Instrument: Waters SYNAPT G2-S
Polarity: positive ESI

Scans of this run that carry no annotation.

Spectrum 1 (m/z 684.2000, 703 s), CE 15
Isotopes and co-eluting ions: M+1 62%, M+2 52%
	[147.0657,41%]
	[149.0447,9%]
	[149.0630,5%]
	[207.0328,32%]
	[221.0838,66%]
	[222.0824,10%]
	[223.0839,9%]
	[225.0428,6%]
	[266.9939,8%]
	[266.9995,20%]
	[267.9948,5%]
	[268.0009,6%]
	[268.9915,5%]
	[281.0499,36%]
	[282.0496,9%]
	[282.0547,7%]
	[285.0113,5%]
	[295.1048,6%]
	[324.9859,8%]
	[326.9857,6%]
	[341.0163,100%]
	[342.0164,27%]
	[343.0081,10%]
	[343.0211,12%]
	[355.0694,45%]
	[357.0645,11%]
	[400.9815,9%]
	[402.9809,8%]
	[429.0876,58%]
	[430.0880,30%]
	[431.0897,9%]
	[432.0872,6%]
	[475.6987,5%]
	[476.0062,6%]
	[626.1855,5%]
	[684.2050,11%]

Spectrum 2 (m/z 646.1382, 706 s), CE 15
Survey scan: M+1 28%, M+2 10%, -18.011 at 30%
	[126.0260,39%]
	[127.0320,72%]
	[127.0843,72%]
	[142.0972,34%]
	[176.8728,38%]
	[176.8777,57%]
	[184.0978,74%]
	[185.0970,82%]
	[191.0355,39%]
	[205.0075,56%]
	[214.1199,36%]
	[217.0721,48%]
	[264.1294,100%]
	[300.1763,52%]
	[374.7438,85%]
	[419.1035,51%]
	[419.7245,46%]
	[425.1282,89%]
	[441.0991,56%]
	[444.2065,85%]
	[453.0722,38%]
	[454.2724,33%]
	[486.1653,85%]
	[494.4167,33%]
	[509.0561,33%]
	[510.2327,39%]
	[512.2472,77%]
	[544.0508,44%]
	[566.1162,54%]
	[581.5421,59%]
	[584.1348,68%]
	[586.1411,34%]
	[586.1819,71%]
	[610.1052,95%]
	[611.6254,36%]
	[612.7445,57%]

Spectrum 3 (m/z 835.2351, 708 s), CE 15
	[147.0652,40%]
	[149.0459,11%]
	[207.0303,16%]
	[221.0839,57%]
	[222.0843,28%]
	[223.0767,10%]
	[223.0850,16%]
	[266.9973,18%]
	[267.0038,36%]
	[267.9949,13%]
	[268.9941,18%]
	[281.0510,65%]
	[282.0412,10%]
	[282.0508,58%]
	[283.0408,19%]
	[283.0473,21%]
	[284.0475,19%]
	[299.0590,10%]
	[326.9696,10%]
	[328.9594,15%]
	[341.0143,28%]
	[343.0200,22%]
	[344.0103,13%]
	[355.0691,94%]
	[356.0487,9%]
	[356.0699,57%]
	[357.0664,100%]
	[358.0683,29%]
	[359.0610,17%]
	[367.9031,15%]
	[400.9890,11%]
	[505.1013,15%]
	[654.7704,17%]
	[679.3339,10%]
	[748.3758,10%]
	[835.2362,18%]

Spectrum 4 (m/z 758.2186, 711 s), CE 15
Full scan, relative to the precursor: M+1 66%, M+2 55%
	[147.0653,29%]
	[207.0319,18%]
	[208.0328,4%]
	[209.0305,3%]
	[221.0841,37%]
	[222.0854,7%]
	[248.9894,3%]
	[266.9987,14%]
	[281.0512,100%]
	[282.0513,29%]
	[283.0479,15%]
	[283.0595,3%]
	[285.0068,4%]
	[295.1039,3%]
	[324.9848,6%]
	[326.9651,24%]
	[327.9709,6%]
	[328.9583,4%]
	[341.0179,53%]
	[342.0163,14%]
	[343.0099,4%]
	[343.0178,7%]
	[355.0663,14%]
	[356.0669,4%]
	[356.0756,6%]
	[357.0661,5%]
	[415.0359,23%]
	[416.0403,5%]
	[429.0870,19%]
	[430.0845,6%]
	[431.0877,6%]
	[503.1035,14%]
	[504.1060,6%]
	[504.3262,3%]
	[682.1403,3%]
	[758.2134,8%]

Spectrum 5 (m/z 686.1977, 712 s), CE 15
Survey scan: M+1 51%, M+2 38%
	[147.0658,50%]
	[185.1033,15%]
	[207.0339,67%]
	[208.0317,19%]
	[221.0852,34%]
	[223.0825,28%]
	[266.9992,60%]
	[267.9992,26%]
	[278.0757,18%]
	[281.0472,40%]
	[282.0485,15%]
	[283.0479,18%]
	[315.0804,42%]
	[326.9883,18%]
	[330.0521,12%]
	[341.0180,100%]
	[342.0096,26%]
	[342.0204,57%]
	[343.0072,23%]
	[343.0159,75%]
	[355.0654,47%]
	[355.0792,13%]
	[356.0694,57%]
	[357.0616,21%]
	[357.0711,34%]
	[401.9968,13%]
	[415.0560,14%]
	[429.0865,52%]
	[430.0814,15%]
	[430.0939,43%]
	[431.0847,41%]
	[432.0828,22%]
	[459.1241,21%]
	[459.1368,44%]
	[588.1652,16%]
	[588.1749,17%]

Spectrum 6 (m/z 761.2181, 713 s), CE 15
	[134.1213,11%]
	[147.0656,50%]
	[148.0650,17%]
	[149.0618,15%]
	[207.0340,23%]
	[221.0873,17%]
	[222.0871,24%]
	[223.0826,11%]
	[225.0393,12%]
	[268.9967,24%]
	[281.0516,100%]
	[282.0477,36%]
	[282.0545,35%]
	[283.0493,67%]
	[284.0451,11%]
	[285.0436,24%]
	[294.7531,10%]
	[324.9831,11%]
	[326.9625,12%]
	[328.9634,20%]
	[329.9653,18%]
	[341.0179,63%]
	[342.0216,24%]
	[343.0163,38%]
	[345.0178,12%]
	[356.0716,10%]
	[358.0677,13%]
	[417.0363,25%]
	[431.0815,15%]
	[432.0886,16%]
	[476.9993,12%]
	[505.1019,46%]
	[506.1046,18%]
	[638.7896,11%]
	[754.8381,11%]
	[761.2096,20%]

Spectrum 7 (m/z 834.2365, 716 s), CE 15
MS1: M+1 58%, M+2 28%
	[147.0648,14%]
	[149.0444,11%]
	[207.0341,21%]
	[208.0335,9%]
	[221.0829,40%]
	[222.0860,7%]
	[223.0813,13%]
	[267.0007,26%]
	[267.9986,13%]
	[268.9988,8%]
	[281.0507,71%]
	[282.0515,47%]
	[283.0428,9%]
	[283.0508,8%]
	[284.0488,7%]
	[296.2957,11%]
	[328.9637,7%]
	[341.0185,21%]
	[342.0151,9%]
	[343.0104,11%]
	[355.0702,100%]
	[356.0681,39%]
	[356.0748,39%]
	[357.0636,23%]
	[357.0696,20%]
	[358.0671,9%]
	[400.9876,7%]
	[401.9854,9%]
	[402.9790,12%]
	[415.0328,8%]
	[416.0440,8%]
	[417.0349,11%]
	[503.0991,6%]
	[516.4572,6%]
	[648.1965,6%]
	[834.2380,20%]

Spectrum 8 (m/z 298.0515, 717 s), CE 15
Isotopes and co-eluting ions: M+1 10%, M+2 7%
	[104.9838,23%]
	[126.0536,67%]
	[126.1263,39%]
	[135.0732,30%]
	[136.0918,27%]
	[137.0096,31%]
	[137.0992,23%]
	[153.0860,23%]
	[160.0786,25%]
	[172.0402,28%]
	[177.0313,24%]
	[178.9844,34%]
	[180.9445,48%]
	[186.2183,41%]
	[188.0899,39%]
	[198.9182,100%]
	[198.9240,28%]
	[201.1311,25%]
	[202.8832,38%]
	[205.0153,29%]
	[206.0142,37%]
	[209.1283,34%]
	[216.9279,32%]
	[236.9498,24%]
	[249.9869,62%]
	[252.1982,44%]
	[253.0187,33%]
	[255.2078,29%]
	[263.1010,39%]
	[265.0213,51%]
	[266.0197,63%]
	[267.0337,54%]
	[277.8563,50%]
	[280.1871,31%]
	[281.0455,93%]
	[281.1757,27%]

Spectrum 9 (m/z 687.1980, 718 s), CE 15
	[147.0648,55%]
	[148.0168,33%]
	[149.0629,24%]
	[149.1842,21%]
	[207.0345,72%]
	[208.0338,37%]
	[221.0822,25%]
	[223.0791,29%]
	[227.0437,28%]
	[266.9959,46%]
	[281.0514,23%]
	[324.9762,20%]
	[326.9830,37%]
	[341.0079,37%]
	[341.0190,49%]
	[342.0121,44%]
	[343.0145,100%]
	[344.0099,25%]
	[344.0179,33%]
	[356.0750,57%]
	[357.0706,60%]
	[358.0695,32%]
	[362.1426,21%]
	[379.6517,20%]
	[401.9835,44%]
	[403.0726,29%]
	[415.0594,25%]
	[429.0871,29%]
	[430.0880,36%]
	[431.0784,35%]
	[431.0900,64%]
	[459.1313,46%]
	[519.8046,24%]
	[542.0955,24%]
	[557.1022,37%]
	[557.1174,42%]

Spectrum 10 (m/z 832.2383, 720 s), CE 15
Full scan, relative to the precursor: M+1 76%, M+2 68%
	[129.8581,3%]
	[147.0656,23%]
	[148.0623,3%]
	[149.0452,11%]
	[207.0327,15%]
	[208.0299,4%]
	[208.0351,3%]
	[221.0769,5%]
	[221.0848,32%]
	[222.0840,8%]
	[223.0797,3%]
	[266.9989,40%]
	[267.9954,5%]
	[268.9998,3%]
	[281.0512,71%]
	[282.0486,14%]
	[283.0478,6%]
	[285.0064,4%]
	[324.9906,4%]
	[326.9633,17%]
	[341.0191,38%]
	[342.0197,10%]
	[355.0688,100%]
	[356.0712,40%]
	[357.0675,18%]
	[358.0682,3%]
	[400.9872,8%]
	[401.9841,4%]
	[415.0337,12%]
	[417.0374,6%]
	[418.0367,4%]
	[429.0794,5%]
	[429.0860,10%]
	[430.0899,4%]
	[503.1060,3%]
	[832.2370,16%]

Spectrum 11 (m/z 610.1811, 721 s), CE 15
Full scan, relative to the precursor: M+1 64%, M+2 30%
	[137.0672,14%]
	[147.0664,34%]
	[148.0685,17%]
	[149.0428,20%]
	[175.1115,9%]
	[186.1024,9%]
	[198.1082,15%]
	[210.1067,20%]
	[211.1148,23%]
	[212.1248,11%]
	[221.0851,60%]
	[248.9895,9%]
	[266.0197,13%]
	[266.9900,11%]
	[266.9991,85%]
	[267.9967,11%]
	[268.0045,18%]
	[268.9942,8%]
	[268.9993,21%]
	[281.0487,40%]
	[283.0457,10%]
	[343.1270,9%]
	[355.0676,100%]
	[356.0626,8%]
	[356.0772,18%]
	[400.9816,49%]
	[401.9849,12%]
	[402.9845,34%]
	[410.7804,13%]
	[420.6503,9%]
	[489.0509,10%]
	[553.5927,14%]
	[567.1544,14%]
	[567.1725,14%]
	[568.1847,13%]
	[569.1545,9%]

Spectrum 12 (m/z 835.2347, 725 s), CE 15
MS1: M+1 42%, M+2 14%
	[147.0679,17%]
	[149.0632,11%]
	[207.0322,20%]
	[209.0305,15%]
	[221.0858,52%]
	[222.0846,26%]
	[223.0791,20%]
	[241.0905,13%]
	[267.0005,39%]
	[268.0008,35%]
	[268.9989,11%]
	[281.0484,50%]
	[281.0548,20%]
	[282.0453,11%]
	[282.0538,42%]
	[283.0494,66%]
	[284.0555,18%]
	[285.0065,15%]
	[326.9659,14%]
	[328.9656,11%]
	[341.0156,31%]
	[343.0140,46%]
	[355.0703,100%]
	[356.0657,59%]
	[357.0623,48%]
	[357.0702,23%]
	[358.0634,22%]
	[400.9907,13%]
	[402.9839,12%]
	[418.0368,11%]
	[429.0846,13%]
	[505.1028,16%]
	[741.4266,11%]
	[795.8145,13%]
	[835.2235,11%]
	[835.2466,21%]

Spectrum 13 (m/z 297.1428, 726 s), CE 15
	[110.0828,38%]
	[122.0961,48%]
	[140.0727,39%]
	[146.0594,43%]
	[157.0867,59%]
	[172.0847,38%]
	[177.0342,59%]
	[178.9996,53%]
	[180.9583,67%]
	[181.0298,78%]
	[182.9233,66%]
	[191.0013,62%]
	[191.0542,53%]
	[194.1171,38%]
	[198.9194,66%]
	[199.0946,41%]
	[203.0044,60%]
	[205.9555,90%]
	[207.0298,67%]
	[216.9288,62%]
	[223.1021,100%]
	[226.0371,41%]
	[227.0404,50%]
	[234.9357,38%]
	[237.9534,55%]
	[238.1256,40%]
	[248.9848,57%]
	[248.9962,43%]
	[250.9716,59%]
	[252.1956,91%]
	[260.9337,41%]
	[267.0030,41%]
	[267.2448,53%]
	[281.0449,71%]
	[281.1170,52%]
	[284.0414,43%]

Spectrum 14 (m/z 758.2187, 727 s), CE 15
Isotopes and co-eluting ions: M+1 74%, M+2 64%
	[147.0650,22%]
	[148.0686,3%]
	[149.0447,11%]
	[207.0337,14%]
	[208.0278,3%]
	[208.0359,3%]
	[209.0307,3%]
	[221.0851,36%]
	[222.0864,4%]
	[225.0464,3%]
	[265.0189,6%]
	[266.9987,7%]
	[281.0509,100%]
	[282.0486,10%]
	[282.0560,12%]
	[283.0504,18%]
	[324.9861,3%]
	[326.9658,19%]
	[327.9722,3%]
	[341.0187,47%]
	[342.0199,14%]
	[343.0141,4%]
	[355.0714,11%]
	[356.0699,7%]
	[357.0676,3%]
	[415.0334,12%]
	[416.0290,3%]
	[429.0881,11%]
	[430.0865,7%]
	[431.0862,6%]
	[503.1043,7%]
	[504.1068,7%]
	[505.0995,3%]
	[720.8417,6%]
	[758.2141,6%]
	[758.2295,6%]

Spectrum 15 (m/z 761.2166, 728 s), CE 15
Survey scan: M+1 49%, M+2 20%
	[147.0670,35%]
	[148.0712,11%]
	[149.0431,19%]
	[151.0427,9%]
	[208.0306,10%]
	[209.0319,10%]
	[221.0831,29%]
	[222.0854,18%]
	[223.0838,39%]
	[268.9954,14%]
	[281.0484,100%]
	[282.0493,26%]
	[282.0556,18%]
	[283.0403,13%]
	[283.0496,36%]
	[284.0464,23%]
	[293.2254,8%]
	[324.9908,7%]
	[326.9693,10%]
	[327.9673,11%]
	[328.9600,11%]
	[341.0173,29%]
	[343.0171,44%]
	[344.0139,18%]
	[355.0676,20%]
	[356.0792,10%]
	[357.0612,8%]
	[416.0350,9%]
	[417.0400,13%]
	[430.0956,9%]
	[474.4610,8%]
	[505.0999,13%]
	[535.1614,10%]
	[560.2647,9%]
	[581.3536,9%]
	[726.1235,8%]

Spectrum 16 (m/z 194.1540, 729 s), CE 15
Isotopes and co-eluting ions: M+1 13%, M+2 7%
	[105.0590,6%]
	[107.0496,27%]
	[116.0618,10%]
	[120.9422,15%]
	[121.0859,6%]
	[121.0975,6%]
	[122.0605,6%]
	[122.0759,9%]
	[122.9555,13%]
	[123.0698,20%]
	[129.0723,10%]
	[132.0833,11%]
	[135.0457,36%]
	[136.0494,10%]
	[136.9716,7%]
	[138.9508,100%]
	[139.0848,7%]
	[139.1798,14%]
	[146.0932,6%]
	[154.9792,6%]
	[156.9635,62%]
	[164.0682,7%]
	[164.1106,11%]
	[166.1655,7%]
	[174.9765,12%]
	[194.1542,12%]

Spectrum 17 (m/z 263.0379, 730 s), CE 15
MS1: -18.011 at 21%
	[109.9061,38%]
	[118.0624,36%]
	[131.8974,34%]
	[138.0812,38%]
	[141.9471,100%]
	[150.0535,74%]
	[153.0723,64%]
	[164.1409,70%]
	[166.1237,42%]
	[174.0923,44%]
	[175.1342,68%]
	[176.0708,48%]
	[176.0827,36%]
	[176.0972,48%]
	[176.1064,30%]
	[178.0749,46%]
	[178.9692,32%]
	[180.9989,28%]
	[194.9555,42%]
	[201.9144,32%]
	[203.1594,32%]
	[204.0989,34%]
	[204.9788,98%]
	[206.1542,58%]
	[207.0978,28%]
	[209.0587,54%]
	[217.1124,36%]
	[218.1889,38%]
	[222.8282,44%]
	[229.1026,62%]
	[230.0881,30%]
	[231.1482,42%]
	[245.1716,38%]
	[248.9845,46%]
	[249.2354,40%]

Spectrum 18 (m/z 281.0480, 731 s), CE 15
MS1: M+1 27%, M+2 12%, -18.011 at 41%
	[107.0608,9%]
	[117.9011,9%]
	[129.0392,12%]
	[131.0599,13%]
	[131.8432,11%]
	[134.0966,12%]
	[150.1103,12%]
	[150.1262,16%]
	[151.1764,18%]
	[176.9867,13%]
	[179.9609,14%]
	[186.1730,14%]
	[198.9171,100%]
	[202.0487,23%]
	[204.9474,9%]
	[205.9484,12%]
	[206.0832,12%]
	[209.0129,10%]
	[211.1346,9%]
	[216.9290,18%]
	[220.1516,9%]
	[223.7555,11%]
	[226.1405,23%]
	[235.9426,13%]
	[235.9651,9%]
	[248.9861,15%]
	[250.9642,28%]
	[250.9724,23%]
	[258.1734,15%]
	[260.8849,12%]
	[265.0161,23%]
	[265.0209,56%]
	[268.1093,14%]
	[270.7582,18%]
	[274.7661,9%]
	[275.8797,19%]

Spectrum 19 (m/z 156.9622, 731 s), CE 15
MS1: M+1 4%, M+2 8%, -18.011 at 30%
	[106.9601,47%]
	[110.0714,72%]
	[116.0478,53%]
	[120.9825,53%]
	[134.8551,100%]
	[137.0156,58%]
	[140.9931,55%]

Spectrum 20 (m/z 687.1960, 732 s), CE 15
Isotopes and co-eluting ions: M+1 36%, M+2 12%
	[147.0654,24%]
	[148.0640,16%]
	[149.0433,18%]
	[207.0337,26%]
	[208.0275,18%]
	[209.0294,23%]
	[223.0787,34%]
	[223.0865,18%]
	[243.9238,20%]
	[265.0215,16%]
	[266.9905,19%]
	[266.9996,36%]
	[281.0487,31%]
	[283.0491,16%]
	[299.1065,16%]
	[302.0581,16%]
	[325.9842,25%]
	[341.0206,71%]
	[342.0172,81%]
	[343.0161,100%]
	[344.0155,45%]
	[344.9996,16%]
	[345.0110,24%]
	[355.0687,29%]
	[356.0695,35%]
	[357.0667,28%]
	[358.0744,24%]
	[400.9814,26%]
	[429.0846,29%]
	[430.0850,18%]
	[431.0771,24%]
	[431.0915,39%]
	[440.0271,17%]
	[537.2781,19%]
	[553.2356,21%]
	[679.7917,23%]

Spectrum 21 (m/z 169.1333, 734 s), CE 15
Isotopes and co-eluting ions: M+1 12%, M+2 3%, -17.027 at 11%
	[101.0058,33%]
	[108.0706,89%]
	[111.0560,64%]
	[122.0803,100%]
	[122.9564,64%]
	[122.9783,64%]
	[136.0748,49%]
	[140.9693,96%]
	[150.1044,47%]
	[151.0823,44%]
	[151.0905,82%]
	[152.0816,47%]
	[153.1292,62%]

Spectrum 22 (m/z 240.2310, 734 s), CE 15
	[105.0667,20%]
	[126.0915,14%]
	[138.9510,100%]
	[138.9915,21%]
	[147.0833,29%]
	[150.0589,29%]
	[156.9621,14%]
	[162.9868,26%]
	[162.9916,63%]
	[173.8207,24%]
	[175.1230,15%]
	[176.9983,40%]
	[177.0857,66%]
	[183.0976,21%]
	[189.2018,17%]
	[191.0003,98%]
	[191.0052,27%]
	[192.9842,15%]
	[194.1549,19%]
	[195.1360,15%]
	[195.9509,25%]
	[198.9159,29%]
	[203.0262,26%]
	[209.0093,31%]
	[209.0266,20%]
	[222.1503,28%]
	[223.1464,19%]
	[240.2281,23%]
	[240.2339,58%]

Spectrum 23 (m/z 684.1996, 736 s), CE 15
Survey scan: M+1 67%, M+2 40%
	[147.0658,19%]
	[149.0444,6%]
	[207.0320,29%]
	[208.0304,7%]
	[209.0274,6%]
	[221.0840,40%]
	[225.0426,5%]
	[250.9665,5%]
	[266.9991,22%]
	[267.0076,6%]
	[280.9285,4%]
	[281.0497,18%]
	[282.0451,4%]
	[283.0519,5%]
	[324.9768,4%]
	[324.9850,10%]
	[325.9841,4%]
	[341.0168,100%]
	[342.0148,18%]
	[342.0222,12%]
	[343.0165,26%]
	[355.0703,28%]
	[356.0681,8%]
	[357.0703,5%]
	[359.0323,6%]
	[380.3461,4%]
	[400.9805,9%]
	[400.9897,6%]
	[401.9778,4%]
	[401.9861,4%]
	[402.9815,4%]
	[413.7523,4%]
	[429.0871,39%]
	[430.0871,15%]
	[431.0892,12%]
	[684.1936,9%]

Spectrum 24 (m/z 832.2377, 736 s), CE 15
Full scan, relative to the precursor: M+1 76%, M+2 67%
	[147.0626,8%]
	[147.0663,24%]
	[149.0439,11%]
	[207.0312,15%]
	[208.0325,7%]
	[209.0303,5%]
	[221.0813,48%]
	[221.0860,30%]
	[222.0835,14%]
	[223.0840,8%]
	[265.0222,5%]
	[266.9982,55%]
	[268.9930,8%]
	[281.0501,100%]
	[282.0513,25%]
	[283.0448,14%]
	[295.0962,4%]
	[326.9648,24%]
	[327.9644,5%]
	[341.0174,45%]
	[342.0106,5%]
	[355.0663,78%]
	[355.0747,51%]
	[356.0684,31%]
	[356.0766,13%]
	[357.0661,26%]
	[400.9814,11%]
	[401.9852,10%]
	[415.0273,9%]
	[415.0383,9%]
	[417.0254,8%]
	[429.0818,13%]
	[431.0827,5%]
	[503.1040,10%]
	[504.1113,6%]
	[832.2330,24%]

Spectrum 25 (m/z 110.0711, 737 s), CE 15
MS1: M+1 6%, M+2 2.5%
	[110.0725,100%]

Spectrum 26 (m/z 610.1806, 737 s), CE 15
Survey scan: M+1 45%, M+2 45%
	[116.9928,6%]
	[120.9262,15%]
	[135.1197,6%]
	[147.0651,11%]
	[149.0433,9%]
	[207.0286,9%]
	[213.2281,7%]
	[221.0848,49%]
	[222.0828,18%]
	[250.9707,7%]
	[267.0006,60%]
	[267.0131,8%]
	[267.9946,7%]
	[268.0019,18%]
	[281.0485,41%]
	[281.0542,10%]
	[282.0522,32%]
	[284.0435,7%]
	[315.1168,8%]
	[328.9746,9%]
	[346.9757,6%]
	[355.0685,100%]
	[355.0833,15%]
	[356.0714,50%]
	[357.0597,14%]
	[357.0696,12%]
	[363.1258,7%]
	[384.9435,6%]
	[400.9825,23%]
	[400.9910,10%]
	[415.0320,7%]
	[424.2214,8%]
	[443.1744,6%]
	[446.2618,6%]
	[514.9163,6%]
	[586.3109,6%]

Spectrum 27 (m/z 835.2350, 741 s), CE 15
	[147.0622,9%]
	[147.0672,21%]
	[148.0709,19%]
	[207.0371,13%]
	[209.0277,16%]
	[221.0844,33%]
	[222.0851,24%]
	[223.0856,9%]
	[239.0961,9%]
	[266.9980,28%]
	[267.9949,15%]
	[268.0042,20%]
	[268.9901,20%]
	[270.9754,10%]
	[281.0490,53%]
	[281.0579,9%]
	[282.0516,40%]
	[283.0454,21%]
	[283.0500,48%]
	[341.0212,40%]
	[342.0206,12%]
	[355.0699,49%]
	[355.0821,14%]
	[356.0686,52%]
	[356.0753,25%]
	[357.0665,100%]
	[358.0715,17%]
	[403.9838,14%]
	[415.0367,17%]
	[416.0367,13%]
	[430.0816,11%]
	[431.0822,10%]
	[505.1030,15%]
	[792.3008,9%]
	[829.6183,15%]
	[835.2352,16%]

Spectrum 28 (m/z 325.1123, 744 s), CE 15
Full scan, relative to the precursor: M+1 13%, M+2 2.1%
	[103.0315,44%]
	[108.1274,36%]
	[109.9522,47%]
	[111.0102,44%]
	[121.8689,37%]
	[127.0391,36%]
	[129.1596,29%]
	[131.1419,38%]
	[134.8836,35%]
	[135.0913,36%]
	[139.8200,30%]
	[144.9416,31%]
	[146.8247,32%]
	[148.9686,27%]
	[153.9110,39%]
	[170.9614,31%]
	[178.0738,44%]
	[178.1203,36%]
	[182.9250,35%]
	[190.0403,29%]
	[207.1186,100%]
	[208.8159,32%]
	[209.1217,36%]
	[209.8755,63%]
	[229.2036,43%]
	[234.0953,39%]
	[234.7615,37%]
	[242.9216,34%]
	[245.0379,32%]
	[248.8122,33%]
	[250.1266,32%]
	[260.9293,34%]
	[282.0119,53%]
	[294.3009,38%]
	[313.2254,58%]
	[314.1985,31%]

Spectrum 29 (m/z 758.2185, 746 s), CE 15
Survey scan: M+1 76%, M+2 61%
	[147.0657,26%]
	[149.0464,7%]
	[149.0630,3%]
	[207.0312,11%]
	[208.0312,5%]
	[209.0109,3%]
	[221.0850,30%]
	[222.0858,5%]
	[225.0479,4%]
	[266.9977,16%]
	[267.9946,3%]
	[281.0509,100%]
	[282.0485,14%]
	[282.0555,14%]
	[283.0491,20%]
	[299.0595,5%]
	[310.8508,4%]
	[324.9917,4%]
	[325.9890,4%]
	[326.9658,12%]
	[327.9633,3%]
	[341.0163,45%]
	[342.0177,11%]
	[343.0163,5%]
	[355.0695,21%]
	[356.0671,4%]
	[357.0672,3%]
	[415.0367,12%]
	[416.0344,5%]
	[429.0848,17%]
	[430.0844,3%]
	[431.0840,4%]
	[503.1040,12%]
	[504.1125,4%]
	[505.1069,8%]
	[758.2222,7%]

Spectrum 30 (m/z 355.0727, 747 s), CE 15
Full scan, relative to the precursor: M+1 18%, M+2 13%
	[107.8769,38%]
	[123.1529,36%]
	[130.0506,37%]
	[131.0457,62%]
	[135.0812,37%]
	[142.8574,37%]
	[160.1143,34%]
	[162.0240,32%]
	[164.9473,38%]
	[177.0327,31%]
	[177.9996,54%]
	[179.0475,73%]
	[191.9423,34%]
	[196.9109,60%]
	[200.1047,39%]
	[209.7518,36%]
	[235.0206,100%]
	[236.0591,38%]
	[250.9677,72%]
	[253.9636,32%]
	[266.9935,30%]
	[267.0009,69%]
	[290.2836,33%]
	[290.3545,42%]
	[324.1314,37%]
	[324.9832,32%]
	[326.9637,33%]
	[327.6657,35%]
	[330.7542,57%]
	[330.8947,79%]
	[336.3276,35%]
	[338.7281,54%]
	[339.1955,36%]
	[339.9846,38%]
	[341.0173,100%]
	[355.0709,35%]

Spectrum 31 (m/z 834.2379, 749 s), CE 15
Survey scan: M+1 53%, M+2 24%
	[147.0666,9%]
	[149.0459,7%]
	[207.0285,8%]
	[207.0336,26%]
	[208.0359,10%]
	[221.0847,69%]
	[222.0842,24%]
	[223.0843,23%]
	[250.9818,7%]
	[265.0163,8%]
	[266.9988,30%]
	[268.0003,10%]
	[281.0503,78%]
	[281.0581,33%]
	[282.0488,38%]
	[283.0497,35%]
	[284.0545,8%]
	[328.9601,13%]
	[341.0163,28%]
	[342.0128,10%]
	[343.0064,8%]
	[343.0190,10%]
	[355.0705,100%]
	[356.0599,8%]
	[356.0714,66%]
	[357.0686,61%]
	[358.0686,26%]
	[400.9816,8%]
	[400.9919,7%]
	[401.9446,8%]
	[415.0323,7%]
	[430.0805,8%]
	[489.0587,7%]
	[580.1311,9%]
	[616.8051,7%]
	[834.2277,13%]

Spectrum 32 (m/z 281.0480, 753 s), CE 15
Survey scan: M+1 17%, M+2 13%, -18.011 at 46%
	[112.0363,17%]
	[122.0791,35%]
	[124.0367,24%]
	[126.0535,18%]
	[130.0724,27%]
	[133.0756,25%]
	[145.0863,23%]
	[153.0065,17%]
	[157.1004,19%]
	[162.9703,29%]
	[165.0994,17%]
	[165.9841,18%]
	[184.9091,38%]
	[189.9078,17%]
	[191.0014,17%]
	[196.9386,26%]
	[198.9092,29%]
	[198.9147,70%]
	[198.9202,100%]
	[200.9227,35%]
	[209.0145,21%]
	[211.0939,27%]
	[215.9453,61%]
	[216.9324,82%]
	[220.9077,22%]
	[221.9571,22%]
	[237.1755,20%]
	[240.9938,18%]
	[248.9901,77%]
	[249.9843,33%]
	[250.9673,31%]
	[250.9823,18%]
	[250.9882,29%]
	[262.1815,43%]
	[267.0042,24%]
	[281.0514,20%]

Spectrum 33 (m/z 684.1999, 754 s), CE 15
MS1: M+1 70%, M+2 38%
	[147.0658,24%]
	[149.0439,14%]
	[207.0312,25%]
	[208.0374,4%]
	[221.0855,42%]
	[222.0899,4%]
	[225.0416,4%]
	[266.9978,23%]
	[267.9997,12%]
	[281.0498,28%]
	[282.0439,5%]
	[285.0068,4%]
	[295.1048,6%]
	[324.9875,14%]
	[326.9668,9%]
	[341.0171,100%]
	[342.0159,27%]
	[343.0129,19%]
	[343.0246,6%]
	[344.0122,5%]
	[355.0678,33%]
	[355.0770,12%]
	[356.0694,8%]
	[357.0742,7%]
	[359.0254,13%]
	[400.9840,10%]
	[401.9818,6%]
	[429.0865,42%]
	[430.0811,5%]
	[430.0899,5%]
	[431.0728,5%]
	[431.0831,15%]
	[467.3012,6%]
	[489.0500,5%]
	[492.8564,6%]
	[684.2073,8%]

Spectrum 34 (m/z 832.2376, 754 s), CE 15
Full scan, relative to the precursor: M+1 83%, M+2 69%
	[147.0650,11%]
	[148.0683,4%]
	[149.0440,9%]
	[207.0296,10%]
	[207.0342,5%]
	[221.0841,41%]
	[222.0884,11%]
	[225.0438,4%]
	[266.9990,29%]
	[267.9968,6%]
	[281.0503,69%]
	[282.0538,24%]
	[283.0506,9%]
	[283.0582,4%]
	[285.0150,6%]
	[294.0435,5%]
	[299.0635,7%]
	[324.9836,8%]
	[326.9650,4%]
	[341.0173,37%]
	[342.0108,5%]
	[342.0223,8%]
	[355.0690,100%]
	[356.0696,41%]
	[357.0645,13%]
	[400.9826,6%]
	[401.9838,6%]
	[415.0313,5%]
	[416.0341,6%]
	[417.0361,5%]
	[429.0867,8%]
	[430.0863,4%]
	[460.9568,4%]
	[503.0972,5%]
	[504.1096,7%]
	[832.2334,6%]

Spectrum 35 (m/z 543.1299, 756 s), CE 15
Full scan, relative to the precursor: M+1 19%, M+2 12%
	[131.0009,5%]
	[141.1021,11%]
	[184.9203,5%]
	[187.0007,7%]
	[197.1546,5%]
	[211.0201,5%]
	[214.1831,5%]
	[232.0735,8%]
	[247.2014,5%]
	[279.2083,8%]
	[315.9992,5%]
	[334.2785,5%]
	[352.1708,10%]
	[353.0884,7%]
	[370.2276,4%]
	[370.2519,5%]
	[373.1172,5%]
	[384.2216,8%]
	[389.2550,8%]
	[405.7010,5%]
	[408.9247,7%]
	[418.2331,6%]
	[440.1033,5%]
	[441.3171,4%]
	[443.1430,5%]
	[449.9138,6%]
	[453.2122,6%]
	[456.5121,5%]
	[467.1889,5%]
	[478.0275,6%]
	[480.2008,6%]
	[493.0945,10%]
	[493.2992,4%]
	[500.9622,9%]
	[508.7899,5%]
	[543.1346,100%]

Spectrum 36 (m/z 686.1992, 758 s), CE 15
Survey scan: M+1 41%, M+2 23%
	[147.0649,72%]
	[149.0446,23%]
	[207.0290,17%]
	[207.0343,23%]
	[209.0265,31%]
	[209.0366,15%]
	[221.0841,86%]
	[222.0804,18%]
	[223.0842,17%]
	[266.9998,27%]
	[268.0017,20%]
	[281.0504,58%]
	[282.0455,21%]
	[282.0510,23%]
	[283.0518,29%]
	[299.0652,19%]
	[341.0178,92%]
	[342.0119,47%]
	[342.0182,100%]
	[343.0103,47%]
	[343.0182,25%]
	[343.0246,26%]
	[344.0140,34%]
	[345.0108,24%]
	[355.0690,87%]
	[356.0648,17%]
	[356.0722,32%]
	[357.0663,37%]
	[401.9855,15%]
	[403.9756,17%]
	[429.0880,44%]
	[430.0788,17%]
	[430.0892,40%]
	[431.0875,61%]
	[432.0880,23%]
	[686.2009,15%]

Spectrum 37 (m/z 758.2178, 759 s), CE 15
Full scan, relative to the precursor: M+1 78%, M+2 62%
	[124.0713,3%]
	[147.0659,29%]
	[149.0443,7%]
	[207.0324,24%]
	[208.0306,4%]
	[208.0355,3%]
	[221.0850,23%]
	[222.0854,7%]
	[265.0183,4%]
	[266.9990,18%]
	[267.9953,4%]
	[281.0515,100%]
	[282.0511,31%]
	[283.0445,5%]
	[283.0522,7%]
	[324.9863,7%]
	[326.9664,8%]
	[327.9613,3%]
	[328.9635,5%]
	[341.0174,48%]
	[342.0139,11%]
	[342.0232,5%]
	[343.0160,5%]
	[350.7515,3%]
	[355.0681,18%]
	[356.0702,7%]
	[357.0667,3%]
	[415.0345,17%]
	[416.0345,6%]
	[417.0358,4%]
	[429.0850,22%]
	[430.0885,5%]
	[503.1050,14%]
	[504.1089,4%]
	[505.1083,4%]
	[758.2166,10%]

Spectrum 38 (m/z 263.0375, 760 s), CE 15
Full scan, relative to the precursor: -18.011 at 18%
	[109.0637,39%]
	[117.0687,59%]
	[119.0606,88%]
	[120.0798,38%]
	[131.0588,44%]
	[132.0793,71%]
	[146.1037,100%]
	[147.0913,46%]
	[151.0510,61%]
	[154.0738,46%]
	[157.0977,37%]
	[175.0836,48%]
	[179.0682,95%]
	[186.9273,39%]
	[188.0779,88%]
	[190.9994,100%]
	[191.0631,46%]
	[192.9811,37%]
	[207.1137,41%]
	[218.1876,68%]
	[220.1099,37%]
	[221.1206,34%]
	[225.1016,83%]
	[231.9420,34%]
	[246.1829,85%]
	[250.9660,95%]

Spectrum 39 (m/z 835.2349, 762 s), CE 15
	[147.0655,54%]
	[207.0305,11%]
	[209.0283,12%]
	[221.0834,75%]
	[222.0835,25%]
	[223.0844,31%]
	[267.0017,66%]
	[267.9972,20%]
	[268.0051,15%]
	[269.0013,18%]
	[269.9972,22%]
	[281.0477,23%]
	[281.0548,38%]
	[282.0513,52%]
	[283.0425,17%]
	[283.0523,54%]
	[284.0513,12%]
	[328.9618,13%]
	[341.0246,13%]
	[341.2110,12%]
	[342.0233,24%]
	[344.0204,22%]
	[355.0702,100%]
	[356.0799,50%]
	[357.0633,44%]
	[357.0698,72%]
	[357.0791,13%]
	[358.0668,17%]
	[403.9785,17%]
	[415.0360,26%]
	[416.1748,20%]
	[417.0313,30%]
	[431.0827,11%]
	[431.0905,15%]
	[627.2485,12%]
	[835.2325,49%]

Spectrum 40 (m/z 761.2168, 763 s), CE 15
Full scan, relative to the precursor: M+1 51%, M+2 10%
	[147.0656,30%]
	[149.0448,36%]
	[149.0624,16%]
	[207.0325,27%]
	[221.0830,37%]
	[222.0846,14%]
	[223.0791,18%]
	[226.0387,9%]
	[281.0505,100%]
	[282.0446,23%]
	[282.0568,32%]
	[283.0490,35%]
	[284.0479,11%]
	[284.0551,9%]
	[299.0559,9%]
	[300.0559,10%]
	[327.9601,15%]
	[327.9680,11%]
	[328.9632,18%]
	[329.9641,19%]
	[341.0124,18%]
	[341.0218,20%]
	[342.0146,24%]
	[343.0111,34%]
	[344.0148,16%]
	[415.0350,15%]
	[416.0329,12%]
	[429.0819,15%]
	[430.0891,9%]
	[503.1084,12%]
	[504.1075,10%]
	[505.1015,16%]
	[505.1166,9%]
	[506.1068,14%]
	[517.9542,15%]
	[761.2142,12%]
